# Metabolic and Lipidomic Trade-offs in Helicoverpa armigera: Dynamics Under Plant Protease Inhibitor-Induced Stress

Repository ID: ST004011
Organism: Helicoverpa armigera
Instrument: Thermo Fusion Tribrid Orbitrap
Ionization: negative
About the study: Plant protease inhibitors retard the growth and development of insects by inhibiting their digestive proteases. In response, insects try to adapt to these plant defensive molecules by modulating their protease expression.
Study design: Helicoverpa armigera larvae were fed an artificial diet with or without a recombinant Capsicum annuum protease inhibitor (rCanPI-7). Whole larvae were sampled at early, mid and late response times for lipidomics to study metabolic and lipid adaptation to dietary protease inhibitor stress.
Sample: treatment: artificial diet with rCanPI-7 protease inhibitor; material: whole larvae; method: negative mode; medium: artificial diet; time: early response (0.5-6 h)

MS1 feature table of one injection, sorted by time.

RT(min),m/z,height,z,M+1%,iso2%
8.62,506.2427,2.2e4,-,-,-
8.62,977.4916,2.0e4,1,64,-
8.62,443.2288,1.7e4,-,-,-
8.62,729.4906,1.4e4,-,-,-
8.62,927.5276,1.4e4,-,-,-
8.62,1045.4788,1.3e4,-,-,-
8.62,483.2175,9.6e3,-,-,-
8.62,447.2401,9.2e3,-,-,-
8.65,1043.5111,2.5e4,1,73,-
8.65,308.9158,2.4e4,-,-,-
8.65,983.5860,1.8e4,1,73,-
8.65,864.5974,1.7e4,1,53,-
8.65,359.1531,1.7e4,-,-,-
8.65,427.2150,1.5e4,-,-,-
8.65,1199.8699,1.4e4,-,-,-
8.65,831.4873,1.2e4,-,-,-
8.68,1075.5813,9.2e4,1,77,32
8.68,730.5033,3.4e4,1,38,-
8.68,701.4725,2.5e4,1,43,-
8.68,588.1700,1.4e4,-,-,-
8.68,657.4842,1.4e4,1,50,-
8.71,565.4472,7.0e4,1,36,-
8.71,818.5555,4.9e4,1,55,18
8.71,816.5394,3.8e4,1,52,-
8.71,728.4876,2.6e4,-,-,-
8.71,991.4770,1.8e4,1,60,-
8.71,769.4594,1.2e4,1,65,-
8.71,443.2664,1.2e4,-,-,-
8.74,809.4877,4.9e4,1,71,25
8.74,691.5029,4.1e4,1,40,-
8.74,763.4987,2.2e4,1,46,-
8.74,777.4165,2.0e4,1,55,-
8.74,912.5582,1.8e4,-,-,-
8.74,1059.4643,1.5e4,-,-,-
8.74,1127.4512,1.0e4,-,-,-
8.74,1048.5316,9.8e3,-,-,-
8.74,863.4624,9.3e3,-,-,-
8.77,757.5217,3.7e4,-,-,-
8.77,607.4213,3.6e4,1,38,-
8.77,978.5298,1.8e4,1,48,-
8.77,980.5450,1.5e4,1,59,-
8.77,804.4817,1.3e4,-,-,-
8.77,597.3925,1.2e4,-,-,-
8.77,795.4752,1.2e4,1,70,-
8.77,557.2399,1.1e4,-,-,-
8.80,910.5420,2.4e4,1,52,-
8.80,727.4878,2.0e4,-,-,-
8.80,713.2922,1.3e4,-,-,-
8.80,691.3107,1.1e4,-,-,-
8.80,816.5057,9.6e3,-,-,-
8.80,1046.5169,9.6e3,-,-,-
8.80,715.5363,9.2e3,-,-,-
8.83,693.4943,7.1e4,1,51,-
8.83,623.3231,3.5e4,1,39,-
8.83,648.8524,1.9e4,-,-,-
8.83,691.4036,1.5e4,-,-,-
8.83,824.5055,1.2e4,-,-,-
8.86,792.8595,3.6e4,-,-,-
8.86,613.3871,2.8e4,1,38,-
8.86,807.4719,2.6e4,1,47,-
8.86,782.8308,2.3e4,-,-,-
8.86,619.4211,2.0e4,-,-,-
8.86,432.8647,2.0e4,-,-,-
8.86,751.4872,1.7e4,1,60,-
8.86,657.8882,1.4e4,-,-,-
8.86,819.4751,1.3e4,1,51,-
8.86,511.8842,1.0e4,-,-,-
8.86,609.3923,9.8e3,-,-,-
8.86,590.9020,9.5e3,-,-,-
8.89,539.3408,5.4e4,1,32,-
8.89,512.8777,3.6e4,-,-,-
8.89,736.5189,2.1e4,-,-,-
8.89,753.3885,1.7e4,-,-,-
8.89,729.3804,1.3e4,-,-,-
8.89,850.4635,1.2e4,-,-,-
8.89,870.5282,1.2e4,-,-,-
8.89,1113.4654,1.0e4,-,-,-
8.89,913.5606,1.0e4,-,-,-
8.89,366.8743,9.5e3,-,-,-
8.92,782.4760,7.1e4,1,53,13
8.92,656.4013,4.4e4,1,40,-
8.92,775.3845,1.7e4,-,-,-
8.92,633.4356,1.0e4,-,-,-
8.92,721.3176,1.0e4,-,-,-
8.95,1093.4397,4.3e4,1,46,16
8.95,1161.4270,3.3e4,-,-,-
8.95,780.4817,2.4e4,1,45,-
8.95,581.3514,2.3e4,-,-,-
8.95,1015.4240,1.7e4,1,60,-
8.95,1151.3984,1.0e4,-,-,-
8.98,957.4652,6.3e4,1,60,17
8.98,1025.4525,5.9e4,1,45,14
8.98,569.4787,4.8e4,1,40,-
8.98,739.5113,4.2e4,-,-,-
8.98,721.4927,3.4e4,1,45,-
8.98,743.4744,3.2e4,1,52,33
8.98,811.4618,2.8e4,1,59,28
8.98,762.5345,2.1e4,-,-,-
8.98,879.4493,2.0e4,1,49,-
8.98,947.4365,1.8e4,1,51,-
8.98,770.4948,1.6e4,-,-,-
8.98,839.4125,1.6e4,-,-,-
8.98,963.5828,1.4e4,-,-,-
9.01,767.4865,7.1e4,1,42,-
9.01,341.3057,4.0e4,1,21,-
9.01,733.5134,2.5e4,1,47,-
9.01,495.4051,2.1e4,-,-,-
9.01,806.4940,1.5e4,-,-,-
9.01,505.3319,1.4e4,-,-,-
9.04,776.5446,1.8e4,1,42,-
9.04,651.4364,1.7e4,1,57,-
9.04,1162.4304,1.5e4,-,-,-
9.04,1083.4119,1.0e4,-,-,-
9.07,729.4533,7.2e4,1,45,-
9.07,635.4504,7.0e4,1,40,-
9.07,758.4763,3.9e4,1,42,-
9.07,629.4547,3.3e4,1,52,-
9.07,865.4281,3.3e4,1,43,-
9.07,796.5133,3.2e4,1,46,-
9.07,681.5427,2.7e4,1,52,-
9.07,1001.4030,1.7e4,1,41,-
9.07,1069.3897,1.4e4,-,-,-
9.07,719.4246,1.3e4,-,-,-
9.07,787.4122,1.2e4,-,-,-
9.10,703.4377,3.3e4,1,43,-
9.10,933.4154,2.6e4,1,41,-
9.10,522.4241,2.3e4,-,-,-
9.10,864.5966,1.6e4,-,-,-
9.10,778.5022,1.4e4,-,-,-
9.10,489.4158,1.0e4,-,-,-
9.13,797.4406,4.3e4,1,56,-
9.13,846.5286,4.0e4,1,50,-
9.13,444.8905,3.5e4,-,-,-
9.13,609.4848,2.6e4,1,49,-
9.13,771.4250,2.1e4,1,47,-
9.13,928.8342,1.3e4,-,-,-
9.13,535.4366,1.2e4,-,-,-
9.13,517.3895,1.2e4,-,-,-
9.13,907.3998,1.1e4,-,-,-
9.13,1137.3775,1.1e4,-,-,-
9.13,459.8836,9.4e3,-,-,-
9.13,527.8710,9.2e3,-,-,-
9.16,654.4220,9.4e4,1,37,11
9.16,724.8722,6.2e4,-,-,-
9.16,751.4097,2.4e4,-,-,-
9.16,401.9250,2.0e4,-,-,-
9.16,860.8467,1.9e4,-,-,-
9.16,719.3384,1.7e4,-,-,-
9.16,676.4426,1.6e4,-,-,-
9.16,850.8181,1.5e4,-,-,-
9.16,461.3633,1.2e4,-,-,-
9.16,753.4622,1.2e4,-,-,-
9.16,855.3998,9.7e3,-,-,-
9.16,706.8115,9.5e3,-,-,-
9.18,595.4839,7.5e4,1,16,-
9.18,523.4365,7.3e4,1,44,-
9.18,938.4386,3.0e4,1,40,-
9.18,699.3271,1.6e4,-,-,-
9.18,570.8364,1.5e4,-,-,-
9.18,432.3605,1.4e4,-,-,-
9.18,296.8899,1.3e4,-,-,-
9.18,769.5035,1.3e4,-,-,-
9.18,631.4513,1.1e4,-,-,-
9.18,772.8020,9.4e3,-,-,-
9.18,637.4650,9.3e3,-,-,-
9.21,635.5004,7.7e4,1,41,-
9.21,607.3916,7.3e4,1,27,33
9.21,802.4638,5.8e4,1,43,-
9.21,646.8559,5.7e4,-,-,-
9.21,714.8433,4.2e4,-,-,-
9.21,550.4467,3.6e4,1,36,-
9.21,589.2969,3.4e4,1,36,36
9.21,731.3975,3.2e4,1,42,-
9.21,870.4511,3.2e4,1,61,-
9.21,500.8522,2.1e4,-,-,-
9.21,791.5300,1.8e4,-,-,-
9.21,731.5064,1.7e4,-,-,-
9.21,1006.4261,1.5e4,1,60,-
9.21,1074.4125,1.3e4,-,-,-
9.21,664.4246,1.0e4,-,-,-
9.21,640.8391,9.8e3,-,-,-
9.24,890.5160,5.5e4,1,59,16
9.24,647.5003,5.1e4,1,44,-
9.24,958.5030,3.2e4,1,51,-
9.24,643.4361,2.2e4,1,44,-
9.24,634.4105,2.1e4,-,-,-
9.24,865.4776,1.8e4,1,70,-
9.24,540.4186,1.5e4,-,-,-
9.24,877.5448,1.3e4,-,-,-
9.24,689.4240,1.3e4,-,-,-
9.24,725.8754,1.2e4,-,-,-
9.24,657.4500,1.1e4,-,-,-
9.24,673.8754,9.6e3,-,-,-
9.24,715.4888,9.4e3,-,-,-
9.27,746.4975,2.9e4,1,44,-
9.27,1026.4898,2.7e4,-,-,-
9.27,667.4799,1.8e4,-,-,-
9.27,1094.4772,1.7e4,-,-,-
9.27,786.8430,1.0e4,-,-,-
9.30,409.3108,6.4e4,-,-,-
